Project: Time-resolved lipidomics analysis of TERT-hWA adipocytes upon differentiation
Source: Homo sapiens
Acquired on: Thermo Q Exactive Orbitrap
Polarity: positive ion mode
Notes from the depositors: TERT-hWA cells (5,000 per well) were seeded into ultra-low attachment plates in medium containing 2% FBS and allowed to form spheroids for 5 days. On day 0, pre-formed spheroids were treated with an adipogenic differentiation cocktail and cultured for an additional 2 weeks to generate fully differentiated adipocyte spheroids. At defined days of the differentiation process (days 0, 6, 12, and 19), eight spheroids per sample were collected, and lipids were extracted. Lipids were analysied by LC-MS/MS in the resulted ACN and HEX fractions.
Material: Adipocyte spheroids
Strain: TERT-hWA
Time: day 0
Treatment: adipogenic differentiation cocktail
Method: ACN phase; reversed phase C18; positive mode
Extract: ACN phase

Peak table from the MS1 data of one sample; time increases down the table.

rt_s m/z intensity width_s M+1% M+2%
340 798.591 4.6e4 19 - -
340 252.181 4.0e4 80 - -
340 834.766 3.8e4 59 - -
340 495.834 3.6e4 70 - -
340 295.152 3.6e4 32 - -
340 278.269 3.3e4 70 - -
340 321.206 3.1e4 32 - -
340 356.316 3.0e4 21 - -
343 391.311 1.2e5 67 30 -
343 532.392 1.0e5 54 30 -
343 391.306 8.4e4 59 - -
343 310.311 5.8e4 21 - -
343 481.254 5.6e4 35 - -
343 391.251 4.5e4 64 - -
343 362.327 4.1e4 102 - -
343 524.395 4.0e4 16 - -
343 381.341 3.5e4 24 - -
343 480.157 3.2e4 27 - -
345 561.427 9.4e4 48 - -
345 583.295 4.9e4 54 - -
345 470.812 4.7e4 307 - -
345 537.167 3.2e4 59 - -
348 444.405 1.6e5 13 - -
348 472.436 1.5e5 13 - -
348 546.408 1.1e5 54 - -
348 458.420 9.9e4 13 - -
348 484.801 5.5e4 427 - -
348 776.807 5.0e4 337 - -
348 552.789 4.6e4 387 - -
348 507.369 4.2e4 48 - -
348 294.264 4.0e4 305 - -
348 404.264 3.5e4 51 - -
348 385.873 3.4e4 285 - -
348 468.891 3.0e4 19 - -
351 563.370 1.2e5 56 - -
351 420.369 1.2e5 62 - -
351 562.818 8.5e4 320 - -
351 360.851 5.6e4 451 - -
351 444.287 4.6e4 235 - -
351 253.216 4.2e4 107 - -
351 262.253 3.8e4 347 - -
351 271.227 3.6e4 334 - -
354 860.667 1.2e5 11 - -
354 871.562 7.1e4 46 62 -
354 276.217 4.1e4 300 - -
354 388.255 4.1e4 43 - -
354 326.254 2.9e4 48 - -
356 320.244 3.6e4 37 - -
356 472.488 3.5e4 19 - -
356 411.172 3.1e4 24 - -
359 478.336 1.4e5 54 - -
359 816.641 1.1e5 11 - -
359 405.300 8.2e4 54 - -
359 1131.616 4.8e4 14 - -
359 317.886 3.8e4 362 - -
359 284.222 3.1e4 35 - -
359 489.876 2.8e4 30 - -
359 364.306 2.8e4 16 - -
359 554.785 2.7e4 30 - -
362 358.854 1.3e5 540 - -
364 519.360 1.5e5 51 42 -
364 772.615 1.2e5 11 - -
364 427.282 5.5e4 62 - -
364 506.210 4.1e4 13 - -
364 350.822 3.3e4 64 - -
364 654.333 3.2e4 30 - -
367 490.345 1.4e5 54 27 -
367 522.311 9.1e4 48 40 -
367 518.376 9.0e4 54 - -
367 478.410 7.8e4 56 - -
367 547.411 5.4e4 48 - -
367 486.798 3.3e4 67 - -
367 356.353 2.9e4 19 - -
370 257.136 3.2e4 27 - -
372 728.589 1.2e5 11 - -
372 504.322 3.0e4 24 - -
372 631.808 2.4e4 21 - -
375 990.668 5.5e4 16 72 -
375 482.325 4.1e4 43 - -
375 376.342 3.8e4 54 - -
375 834.766 3.6e4 53 - -
378 967.592 1.1e5 21 73 -
378 684.563 1.1e5 8 - -
378 536.453 3.5e4 27 - -
378 309.284 2.9e4 32 - -
378 323.147 2.7e4 16 - -
380 259.205 3.4e4 50 - -
380 674.775 2.9e4 24 - -
380 301.293 2.8e4 24 - -
383 831.575 6.7e4 64 65 -
383 536.803 4.4e4 241 - -
383 606.788 3.3e4 67 - -
383 430.842 2.8e4 51 - -
383 688.764 2.7e4 40 - -
386 640.537 9.6e4 13 - -
386 421.321 5.9e4 48 - -
388 453.861 3.1e4 32 - -
394 596.510 1.0e5 13 - -
394 308.207 2.9e4 114 - -
394 295.116 2.8e4 50 - -
